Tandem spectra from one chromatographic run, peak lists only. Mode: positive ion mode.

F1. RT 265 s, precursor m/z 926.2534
264.166	13
269.997	13
308.157	15
338.089	11
341.173	13
354.710	15
372.156	11
406.202	11
421.034	15
458.240	17
464.201	13
490.323	17
523.805	13
524.284	13
560.804	11
613.076	11
621.021	12
621.091	13
628.357	12
632.348	17
634.343	12
638.982	14
641.240	12
678.129	13
724.864	12
731.252	12
734.448	12
779.415	17
802.953	13
812.427	12
863.220	12
922.007	100
922.798	13
923.008	62
923.132	12
924.005	22

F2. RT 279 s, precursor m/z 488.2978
110.066	11
121.064	9
123.067	9
133.087	9
165.018	8
172.943	9
179.106	9
184.070	10
196.191	10
200.939	11
223.064	9
228.110	11
233.109	7
233.999	8
250.176	9
252.097	11
257.152	8
279.897	8
301.051	8
319.225	9
321.213	9
337.905	10
340.850	8
351.195	9
361.212	10
374.140	11
403.892	8
413.264	8
416.899	8
457.211	8
470.287	15
471.288	12
471.958	8
480.473	12
486.193	8
488.297	100

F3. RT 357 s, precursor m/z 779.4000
149.126	12
233.164	12
247.235	12
281.243	9
283.247	9
284.868	9
288.284	17
289.290	10
300.307	9
303.230	100
304.234	29
321.235	37
324.138	12
333.179	11
339.285	9
347.866	10
363.221	21
365.232	11
367.172	11
387.144	9
392.190	10
403.250	11
405.052	10
416.060	11
423.192	9
427.096	10
437.194	44
438.192	14
439.134	9
443.071	11
445.190	13
515.200	10
552.282	9
608.972	10
614.671	12
711.513	11

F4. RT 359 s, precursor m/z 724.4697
164.922	6
189.049	6
202.068	9
227.199	7
264.266	7
281.173	6
288.299	8
294.886	11
298.965	8
308.192	8
309.974	6
312.682	8
325.969	8
351.017	7
360.178	8
371.014	9
372.002	7
426.320	10
437.191	100
438.201	27
439.198	17
439.269	8
440.203	10
446.172	6
457.097	6
461.203	7
491.109	6
500.934	6
507.062	8
529.049	7
533.241	9
542.049	7
548.831	7
614.006	8
630.822	6
646.237	8

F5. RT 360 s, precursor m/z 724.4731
92.058	7
142.943	8
147.070	7
159.112	10
255.006	7
283.103	10
284.875	7
301.131	8
303.132	7
310.264	6
310.310	7
311.270	9
328.879	10
337.227	7
337.727	9
339.091	7
355.729	9
365.042	8
369.197	7
378.170	7
385.086	8
409.015	7
429.157	7
437.016	7
437.194	100
437.267	9
438.195	31
439.205	16
439.321	7
453.173	7
475.107	8
477.094	7
495.212	10
526.948	9
556.847	8
575.572	7

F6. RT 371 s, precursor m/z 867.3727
282.271	2
306.846	2
313.268	4
352.068	2
393.242	2
423.125	2
430.245	2
437.195	4
445.296	2
452.223	3
453.168	100
454.097	2
454.170	21
454.246	2
454.287	4
455.171	19
456.164	3
456.940	2
457.180	2
518.319	2
551.128	2
567.153	2
592.192	2
600.000	3
603.536	4
605.547	3
607.890	3
671.102	2
742.042	2
760.090	2
767.401	2
802.322	2
820.389	3

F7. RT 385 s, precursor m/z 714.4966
97.100	15
105.961	14
119.089	16
163.150	16
164.928	11
211.993	13
252.268	14
264.261	12
264.283	17
265.211	14
281.284	11
282.124	12
282.279	25
283.281	24
285.292	12
299.341	12
300.290	12
301.290	13
302.157	19
302.307	12
303.194	16
312.155	15
374.065	13
377.162	12
393.254	12
400.967	15
406.338	14
437.194	100
437.258	14
455.098	11
499.277	21
519.338	12
577.526	15
615.126	15
618.226	16
626.119	12

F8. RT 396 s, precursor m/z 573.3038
86.091	9
97.096	9
127.037	9
133.083	9
137.136	9
146.983	9
155.008	22
162.820	12
173.019	11
181.051	11
190.111	10
197.028	9
227.139	11
246.152	9
254.236	10
265.159	13
273.142	9
273.247	10
277.168	9
279.193	9
285.785	10
293.173	9
301.142	11
303.198	10
311.190	11
313.273	100
314.274	45
341.148	9
372.037	9
374.260	9
393.235	9
394.246	11
397.190	10
401.298	9
433.236	10
459.248	14

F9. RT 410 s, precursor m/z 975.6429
104.103	9
215.115	11
225.802	14
248.227	7
299.179	9
303.146	11
337.296	7
341.302	9
351.254	9
359.383	7
366.152	7
391.246	11
421.340	17
435.190	10
454.282	9
490.213	8
496.190	10
496.341	100
496.421	22
497.341	39
498.083	7
498.344	8
504.291	9
518.321	27
519.332	14
522.359	12
522.422	8
524.291	9
530.358	8
534.279	9
544.353	11
603.228	7
644.198	9
699.408	9
779.197	7
887.479	7

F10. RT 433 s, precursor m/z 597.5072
95.084	6
98.982	6
123.111	7
135.118	6
137.132	7
149.022	7
155.007	13
163.109	6
170.124	7
173.023	7
177.112	8
185.077	7
220.112	7
221.252	7
245.225	8
261.040	12
267.268	18
277.188	10
282.275	7
301.142	19
301.204	6
302.147	7
317.210	10
318.205	11
319.225	11
321.207	9
321.240	30
321.296	6
341.306	100
342.312	7
344.025	8
357.167	6
517.373	13
517.622	7
520.276	7
595.379	15

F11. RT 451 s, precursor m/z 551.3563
104.106	13
109.097	6
133.085	7
171.097	6
173.019	7
175.099	8
184.005	7
184.074	54
196.058	7
199.098	6
210.219	9
214.111	7
221.089	6
244.748	8
249.215	6
252.110	7
257.189	6
258.277	15
280.154	8
283.170	6
299.203	6
301.138	10
304.157	6
313.167	8
319.217	6
328.159	6
337.165	6
367.309	6
487.273	6
489.285	8
494.235	7
507.264	7
508.540	7
548.454	6
548.520	6
551.355	100

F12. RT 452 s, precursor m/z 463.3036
94.070	6
97.024	5
124.998	8
140.063	5
142.951	5
151.173	6
155.063	5
158.962	7
161.004	6
184.111	5
201.131	9
209.174	7
215.086	7
223.124	6
227.103	5
242.155	7
268.295	5
272.154	5
279.194	5
294.317	25
295.344	7
295.788	5
312.324	8
322.304	7
341.306	6
342.269	5
345.099	5
345.320	6
392.304	6
399.261	5
404.309	5
416.313	7
426.140	5
461.250	6
461.314	6
463.302	100

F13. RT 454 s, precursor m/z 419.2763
93.068	6
98.978	7
107.978	9
111.051	6
113.050	7
124.088	7
133.069	6
137.047	7
142.058	10
147.113	15
156.095	8
165.111	8
176.066	6
180.132	6
184.069	12
191.138	6
193.113	7
197.134	7
201.112	6
203.104	6
205.226	7
223.041	6
227.136	8
229.003	6
237.115	7
241.058	6
257.052	6
266.270	8
279.115	5
294.135	7
296.154	6
305.038	6
323.259	5
363.335	7
417.371	10
419.277	100

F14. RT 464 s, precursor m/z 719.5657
66.032	5
85.019	6
86.091	5
95.085	6
97.099	4
109.098	5
124.117	5
124.999	5
138.056	5
142.953	5
179.173	4
184.072	100
185.074	9
186.077	7
236.096	5
253.137	5
253.165	4
264.271	4
265.255	10
266.253	4
282.307	5
313.266	7
325.373	5
349.237	4
379.234	5
402.288	5
421.037	6
421.230	9
445.261	5
477.367	5
577.516	27
578.522	6
579.517	11
580.546	5
701.550	5
706.468	5

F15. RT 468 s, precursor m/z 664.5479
144.075	16
152.147	14
177.111	12
184.068	17
194.250	12
203.081	16
204.088	12
252.265	13
254.825	13
266.257	14
267.120	11
280.251	12
281.123	17
291.262	14
304.157	13
313.311	11
315.143	13
319.225	17
320.224	12
321.245	28
322.242	18
325.274	12
327.112	11
335.255	15
337.234	14
349.235	26
352.945	15
363.248	14
364.257	12
366.292	100
367.294	26
377.269	12
401.289	12
401.790	14
427.207	13
620.243	11

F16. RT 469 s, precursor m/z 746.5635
82.067	7
133.083	18
138.050	12
142.948	7
153.171	8
163.149	7
177.111	10
179.178	6
184.071	100
204.086	8
230.099	7
236.053	6
264.267	14
265.269	6
267.898	6
271.223	6
284.929	6
299.099	6
367.298	7
385.277	6
397.249	7
411.301	6
421.255	15
421.337	7
448.300	6
482.349	6
547.335	9
603.535	35
604.531	8
605.412	6
605.547	12
606.552	10
606.640	6
616.585	7
647.597	8
667.651	6

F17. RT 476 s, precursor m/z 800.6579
86.093	4
95.083	5
121.097	3
177.117	5
184.073	100
185.077	9
186.083	4
187.081	3
204.082	4
205.086	3
249.136	4
255.232	4
264.268	15
265.275	7
266.189	3
266.263	4
282.277	3
292.100	4
308.303	4
331.125	3
339.296	3
366.140	5
436.829	4
520.280	4
538.177	4
591.543	3
602.584	10
603.586	8
610.445	3
620.599	12
621.603	4
657.688	3
661.602	8
662.614	4
735.514	4
742.538	4

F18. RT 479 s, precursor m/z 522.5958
89.056	23
98.983	9
104.075	8
104.103	8
109.100	11
133.099	8
135.081	10
149.129	8
163.114	7
165.110	8
183.087	8
184.072	26
200.179	10
217.108	9
221.110	9
221.136	9
249.221	8
264.270	21
265.270	8
270.323	8
271.318	11
282.284	8
283.183	8
294.224	9
295.340	10
309.194	10
311.253	9
327.194	8
343.089	8
361.216	9
379.756	11
382.336	9
386.288	11
501.348	8
520.325	8
522.597	100

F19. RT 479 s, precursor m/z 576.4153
109.105	24
113.071	25
124.037	25
146.976	22
164.919	26
184.073	30
217.076	22
218.155	23
237.099	23
247.126	28
264.271	38
273.237	22
287.704	23
291.228	26
293.239	23
301.140	49
303.225	24
308.226	25
321.243	37
323.248	26
324.260	24
336.187	23
364.271	23
366.095	23
391.285	25
395.334	29
429.243	26
449.260	24
459.309	26
479.363	30
483.275	24
489.307	27
504.330	25
534.357	25
574.314	23
576.417	100

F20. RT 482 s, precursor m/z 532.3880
86.056	30
119.086	43
125.081	39
126.091	34
136.069	29
147.997	30
148.084	27
184.070	35
190.106	34
194.123	26
237.099	34
247.135	27
270.320	30
277.128	34
278.178	47
288.318	36
293.202	27
304.951	36
308.038	30
325.213	38
337.259	28
340.234	34
359.010	30
366.784	29
368.258	32
370.345	27
376.331	27
378.340	28
393.327	37
440.372	35
453.267	36
486.330	36
489.295	39
501.553	39
513.240	27
532.389	100

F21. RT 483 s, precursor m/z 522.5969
86.095	12
139.070	10
142.098	11
147.809	9
152.112	9
155.101	9
162.082	9
175.075	9
181.083	10
184.074	33
207.123	12
212.232	10
212.925	12
223.201	9
225.082	10
254.248	10
264.270	26
264.327	18
265.278	10
270.320	9
277.177	10
282.277	11
296.225	10
321.242	12
327.220	12
337.066	9
341.313	9
394.177	9
425.402	9
460.929	10
470.314	14
471.410	12
503.259	9
503.465	10
504.518	9
522.595	100

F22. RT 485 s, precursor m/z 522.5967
63.939	12
83.046	8
86.056	12
104.103	9
125.111	9
163.073	10
184.070	24
195.063	9
199.101	10
205.086	13
215.156	9
223.091	9
225.106	11
253.096	9
256.090	10
262.025	10
264.268	21
264.334	11
265.278	9
270.278	15
273.142	9
282.273	9
291.078	8
295.108	12
298.244	9
320.156	13
357.095	11
366.133	10
379.187	9
398.304	9
425.401	14
481.302	9
492.292	10
505.304	9
506.534	11
522.598	100

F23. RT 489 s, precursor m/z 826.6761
86.092	8
138.057	6
144.076	10
168.064	9
184.072	100
185.077	7
186.074	8
204.087	11
213.108	5
227.151	5
252.275	5
264.267	18
265.275	6
289.183	5
290.266	5
331.272	5
341.302	5
347.196	5
366.139	6
371.244	5
445.233	5
458.352	5
471.286	5
476.157	5
551.502	6
560.500	7
629.613	9
630.622	5
646.610	7
647.624	5
690.647	6
771.466	5
808.672	7
809.707	7
810.807	5
823.642	6

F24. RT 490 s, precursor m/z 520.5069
83.082	29
88.072	34
98.989	34
107.085	30
137.040	29
172.121	33
184.074	100
195.096	29
210.963	33
222.991	34
225.115	46
226.938	42
229.138	38
233.153	43
243.288	37
247.970	33
249.240	28
264.266	98
265.272	47
270.316	28
282.276	33
293.249	39
301.138	42
305.302	35
311.246	38
313.308	36
333.325	28
343.295	30
353.139	37
418.203	36
467.834	32
473.363	35
476.317	38
480.499	29
490.494	29
498.251	33

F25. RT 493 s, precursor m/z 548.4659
89.100	13
110.066	13
114.096	11
119.083	40
123.936	10
136.118	11
177.080	11
184.070	48
190.051	13
201.027	13
203.147	11
207.049	13
215.139	18
216.020	11
218.905	10
219.172	40
219.215	11
220.176	26
226.244	11
252.076	10
265.182	17
270.278	100
271.280	15
279.197	12
292.896	13
305.253	14
305.303	11
327.199	10
481.425	13
488.266	12
493.427	13
504.269	12
534.289	11
545.403	14
546.395	11
548.460	45

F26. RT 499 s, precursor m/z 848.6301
111.074	5
119.032	4
128.843	6
165.085	6
177.149	6
181.911	5
184.073	100
185.076	20
186.071	4
203.118	5
204.086	13
285.282	5
301.294	5
338.224	5
341.302	6
349.351	4
417.205	5
433.322	6
516.339	5
519.288	5
522.612	9
527.336	5
531.077	5
549.493	5
589.877	5
636.467	8
638.219	5
661.608	6
661.722	5
666.640	5
670.160	5
683.497	5
689.716	5
794.614	6
831.614	5
845.688	7

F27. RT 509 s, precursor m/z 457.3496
71.085	13
86.097	11
93.072	8
95.086	12
98.092	10
111.069	8
116.032	10
121.060	8
121.101	8
129.003	9
144.089	13
156.075	9
156.135	8
158.093	10
168.076	11
182.098	9
189.037	13
191.184	8
192.007	8
221.192	8
227.154	8
230.253	9
244.210	8
245.220	8
251.101	8
265.126	9
317.285	8
330.157	8
349.324	8
375.357	9
378.327	8
380.349	8
438.327	10
439.348	9
454.504	9
457.350	100

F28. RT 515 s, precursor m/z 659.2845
64.993	14
104.105	14
119.084	14
125.082	15
143.071	15
157.013	14
207.106	17
219.186	14
233.170	14
242.111	14
257.211	15
264.271	14
267.117	24
268.132	16
321.071	19
323.188	42
324.180	14
325.205	14
354.250	15
366.266	14
377.250	18
387.197	15
390.244	16
397.202	14
403.284	13
415.168	22
433.148	15
433.194	15
433.231	13
435.318	14
492.416	14
502.502	22
517.382	20
520.508	50
527.303	20
659.284	100

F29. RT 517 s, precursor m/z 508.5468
95.083	7
98.980	7
99.110	6
127.096	8
141.075	7
155.009	8
156.016	6
173.022	6
178.113	7
184.067	8
184.092	6
193.119	6
221.075	8
241.280	7
249.203	6
254.279	9
256.214	6
257.266	11
258.319	8
259.217	7
272.243	7
281.150	6
282.281	12
284.295	14
285.114	6
311.299	8
428.338	7
428.371	7
443.390	7
451.329	6
461.272	8
465.324	8
467.543	6
478.298	7
493.555	8
508.547	100

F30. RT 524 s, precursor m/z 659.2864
96.078	11
107.083	10
119.085	20
128.081	12
137.129	10
221.145	9
225.178	11
239.041	11
263.121	11
264.264	22
265.275	10
265.314	14
268.011	11
286.316	11
301.142	13
309.149	11
322.234	11
322.330	10
325.245	11
351.278	9
353.259	9
375.299	10
377.262	9
379.262	12
391.261	11
397.192	10
502.533	9
520.502	15
581.254	11
583.246	10
584.275	9
591.277	9
637.294	9
638.299	11
648.625	10
659.284	100

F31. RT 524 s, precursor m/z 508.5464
86.091	10
102.091	8
135.113	7
141.100	8
143.986	7
153.124	7
177.159	10
179.000	8
184.070	6
195.116	8
215.033	6
222.819	8
247.236	6
256.260	13
257.259	8
258.282	9
258.910	9
264.269	6
265.272	6
282.314	7
284.291	14
284.329	6
289.267	10
308.174	7
339.168	7
351.200	9
369.335	7
374.283	7
379.276	8
431.185	7
449.155	7
462.318	7
463.301	6
467.405	7
504.295	6
508.544	100

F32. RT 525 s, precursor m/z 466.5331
81.065	12
95.087	12
99.943	10
125.093	9
132.096	8
133.101	11
137.089	8
139.105	9
152.046	8
162.901	10
166.103	10
167.070	10
171.134	10
189.109	8
205.120	10
209.108	9
225.112	14
228.269	13
240.117	10
254.106	8
256.281	13
264.263	15
270.288	12
272.990	8
282.207	9
285.167	10
295.111	10
295.326	8
336.154	10
345.309	9
347.299	12
370.348	9
383.208	10
420.340	10
428.333	9
466.533	100

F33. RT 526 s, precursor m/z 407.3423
80.046	17
93.064	12
100.052	11
107.081	13
121.027	12
121.099	13
123.085	15
124.999	18
125.060	14
127.001	12
129.073	10
137.139	10
142.960	10
147.080	15
152.098	12
157.000	14
173.093	9
182.083	25
183.085	13
184.073	30
189.131	11
207.138	10
232.036	13
250.126	9
264.268	33
300.001	10
317.264	12
332.980	11
337.194	9
349.120	12
352.016	11
391.273	10
391.321	13
405.276	13
405.324	9
407.341	100

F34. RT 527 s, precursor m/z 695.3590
117.090	5
172.071	5
184.077	9
185.072	5
204.085	5
264.268	7
280.075	6
282.279	6
312.162	5
331.137	5
337.024	7
337.191	5
355.029	5
365.248	5
381.215	5
387.250	5
391.758	5
393.080	8
429.330	5
445.745	5
455.344	4
525.180	15
525.312	5
526.176	12
581.241	100
582.246	24
583.242	6
586.550	4
637.303	92
638.307	31
638.800	5
639.325	8
659.285	48
663.605	5
677.318	5
691.440	5

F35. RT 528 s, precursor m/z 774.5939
81.905	6
86.058	7
89.056	6
93.064	5
95.081	6
111.112	5
126.053	7
133.081	10
140.067	7
141.166	6
177.113	6
184.072	100
185.079	10
187.076	6
211.245	6
221.140	8
221.172	6
233.200	9
247.242	6
291.180	5
306.042	7
313.350	6
315.225	6
341.302	6
359.307	6
371.249	5
373.165	6
377.262	6
377.300	6
391.279	6
476.304	6
487.224	6
593.556	6
630.618	7
632.627	6
666.465	6

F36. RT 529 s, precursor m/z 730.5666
86.096	5
87.044	5
89.058	10
99.120	7
111.114	4
117.089	5
127.142	8
133.083	24
134.089	7
161.117	4
177.112	10
178.078	5
184.072	100
185.072	4
251.173	4
299.295	9
333.281	4
343.314	8
346.125	4
365.304	4
379.212	6
381.272	4
389.301	5
459.292	4
469.123	6
503.305	6
525.238	4
543.507	5
587.534	6
589.557	4
591.515	8
668.482	8
686.435	4
710.537	5
713.545	7
730.561	10

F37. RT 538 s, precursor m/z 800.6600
122.033	2
124.995	3
169.163	2
184.073	100
185.077	5
252.265	4
264.269	20
265.273	7
266.992	5
267.290	2
268.002	2
281.120	2
282.278	5
284.000	5
351.252	2
409.222	2
520.510	5
522.606	4
591.414	2
602.587	19
603.591	4
604.597	4
620.595	4
621.605	2
659.608	2
661.615	2
782.652	7
783.651	3

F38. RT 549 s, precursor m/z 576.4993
89.075	17
104.100	15
119.080	19
121.066	16
133.085	17
142.122	16
149.022	22
152.115	16
165.085	17
178.097	18
184.074	59
184.100	16
196.106	15
209.189	19
211.134	19
219.175	32
220.178	21
221.199	21
245.190	18
253.140	16
258.276	18
265.185	17
275.232	16
279.054	16
298.311	64
316.345	19
319.265	17
333.296	15
419.306	16
441.343	17
528.396	17
529.397	17
539.193	18
573.416	19
574.505	23
576.499	100

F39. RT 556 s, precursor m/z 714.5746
95.084	18
109.113	11
111.118	9
133.085	13
137.148	14
156.019	12
167.148	12
177.109	9
184.073	58
184.108	9
185.175	9
186.080	11
189.140	12
221.228	10
237.219	10
247.242	9
249.215	9
282.275	11
286.058	10
288.187	9
306.284	9
308.293	12
312.296	9
313.273	12
316.313	10
349.262	10
391.314	11
403.315	9
404.326	12
416.974	9
480.305	9
562.977	10
575.505	59
576.503	17
577.519	100
578.563	10

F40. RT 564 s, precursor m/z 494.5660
85.098	6
86.108	11
142.986	9
147.078	6
172.116	10
201.157	7
208.210	6
211.174	7
215.183	8
219.166	6
254.287	6
256.269	7
263.104	6
264.140	7
270.311	6
271.325	7
282.318	7
298.279	6
306.102	7
334.317	6
348.000	7
351.267	7
391.207	7
400.334	6
409.329	6
413.312	6
422.247	6
445.347	6
478.519	7
478.553	8
478.972	6
490.768	6
491.348	8
492.165	6
492.552	6
494.567	100

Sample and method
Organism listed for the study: Pseudomonas aeruginosa group
Instrument: maXis
Sample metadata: material: sputum culture in artificial CF medium; health: cystic fibrosis; setting: pH 6.5
Project: WinCF pH Experiments
